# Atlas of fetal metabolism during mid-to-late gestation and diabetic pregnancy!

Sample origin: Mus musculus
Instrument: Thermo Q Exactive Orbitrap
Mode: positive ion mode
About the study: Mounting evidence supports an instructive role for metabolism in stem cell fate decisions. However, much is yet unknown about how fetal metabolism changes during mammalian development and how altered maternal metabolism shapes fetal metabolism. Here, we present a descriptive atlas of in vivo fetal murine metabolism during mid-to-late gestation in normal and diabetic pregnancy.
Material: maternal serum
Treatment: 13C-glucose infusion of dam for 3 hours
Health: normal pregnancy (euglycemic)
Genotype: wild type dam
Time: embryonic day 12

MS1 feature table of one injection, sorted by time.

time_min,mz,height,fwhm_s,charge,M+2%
4.83,321.2009,4.6e4,25,-,-
4.83,268.1475,3.6e4,29,-,-
4.83,204.0761,3.5e4,25,-,-
4.83,545.1789,2.9e4,28,-,-
4.83,398.1652,2.8e4,13,-,-
4.83,304.1262,2.4e4,19,-,-
4.83,204.0685,2.2e4,19,-,-
4.88,418.1377,2.5e5,25,1,-
4.88,211.0683,1.6e5,22,-,-
4.88,204.0847,1.1e5,38,-,-
4.88,121.1076,9.8e4,28,-,-
4.88,320.1805,8.1e4,29,1,-
4.88,480.1746,6.8e4,22,-,-
4.88,491.2251,5.5e4,25,-,-
4.88,439.1922,3.9e4,25,-,-
4.88,602.1719,3.7e4,19,-,-
4.88,193.1542,3.2e4,19,-,-
4.88,174.1485,3.1e4,38,-,-
4.88,150.0345,3.0e4,25,-,-
4.88,137.0879,2.6e4,32,-,-
4.88,141.1132,1.8e4,28,-,-
4.88,513.2075,1.8e4,19,-,-
4.94,118.0533,2.6e5,32,-,-
4.94,372.1501,1.9e5,38,1,-
4.94,559.1492,1.8e5,22,1,-
4.94,118.0919,1.4e5,28,-,-
4.94,302.1198,1.4e5,25,-,-
4.94,132.1195,1.3e5,19,-,-
4.94,150.0384,1.3e5,28,-,-
4.94,118.1037,1.2e5,28,-,-
4.94,130.0497,1.1e5,38,-,-
4.94,283.1484,1.0e5,44,-,-
4.94,150.0514,9.0e4,16,-,-
4.94,118.0933,8.3e4,35,-,-
4.94,502.1565,7.8e4,22,-,-
4.94,150.0643,7.7e4,28,-,-
4.94,235.1646,6.2e4,22,-,-
4.94,537.1671,5.9e4,25,-,-
4.94,315.1200,5.7e4,57,-,-
4.94,112.0870,5.6e4,122,-,-
4.94,388.1888,4.8e4,28,-,-
4.94,575.1228,3.5e4,19,-,-
4.94,137.0285,2.7e4,22,-,-
4.99,342.3103,2.6e5,44,1,-
4.99,286.1583,2.4e5,41,-,-
4.99,204.1512,1.8e5,13,-,-
4.99,104.0530,1.6e5,31,-,-
4.99,278.2471,1.3e5,47,-,-
4.99,340.2946,9.9e4,44,-,-
4.99,404.2057,6.7e4,50,-,-
4.99,341.1345,5.8e4,19,-,-
4.99,765.2249,5.7e4,16,-,-
4.99,174.1234,5.2e4,31,-,-
4.99,135.0273,5.1e4,22,-,-
4.99,338.1368,4.7e4,22,-,-
4.99,423.1815,4.5e4,193,-,-
4.99,190.0819,4.0e4,28,-,-
4.99,294.2419,3.8e4,37,-,-
4.99,308.1401,3.7e4,25,-,-
4.99,151.0549,3.4e4,31,-,-
4.99,227.0421,2.2e4,13,-,-
4.99,264.1341,2.0e4,22,-,-
5.04,243.0524,2.1e5,19,-,-
5.04,134.1333,1.1e5,13,-,-
5.04,205.0854,1.0e5,19,-,-
5.04,150.0521,9.2e4,28,-,-
5.04,150.0081,8.5e4,28,-,-
5.04,151.0575,8.3e4,31,-,-
5.04,495.1586,8.2e4,16,-,-
5.04,205.0163,7.9e4,28,-,-
5.04,431.1674,7.4e4,13,-,-
5.04,134.1115,5.9e4,13,-,-
5.04,375.2014,5.8e4,19,-,-
5.04,176.1278,5.0e4,44,-,-
5.04,134.0349,4.7e4,25,-,-
5.04,249.0604,3.9e4,13,-,-
5.09,393.1757,8.5e4,19,1,-
5.09,150.0767,8.1e4,35,-,-
5.09,150.0106,7.5e4,22,-,-
5.09,308.1595,6.3e4,19,-,-
5.09,820.2638,5.5e4,19,-,-
5.09,389.1303,5.3e4,22,-,-
5.09,354.1470,4.5e4,16,-,-
5.09,251.1957,3.8e4,19,-,-
5.09,102.0552,3.5e4,47,-,-
5.09,117.0565,3.4e4,19,-,-
5.09,172.0601,3.3e4,28,-,-
5.09,319.1141,3.1e4,28,-,-
5.09,192.0967,2.5e4,28,-,-
5.15,676.2074,2.0e5,41,1,-
5.15,159.0913,1.6e5,31,-,-
5.15,134.1002,1.3e5,28,-,-
5.15,136.0424,1.3e5,22,-,-
5.15,162.0757,1.2e5,35,-,-
5.15,118.0777,1.0e5,31,-,-
5.15,134.0751,8.8e4,22,-,-
5.15,118.0957,7.7e4,31,-,-
5.15,152.0621,5.1e4,28,-,-
5.15,213.1226,4.8e4,94,-,-
5.15,134.1391,4.0e4,19,-,-
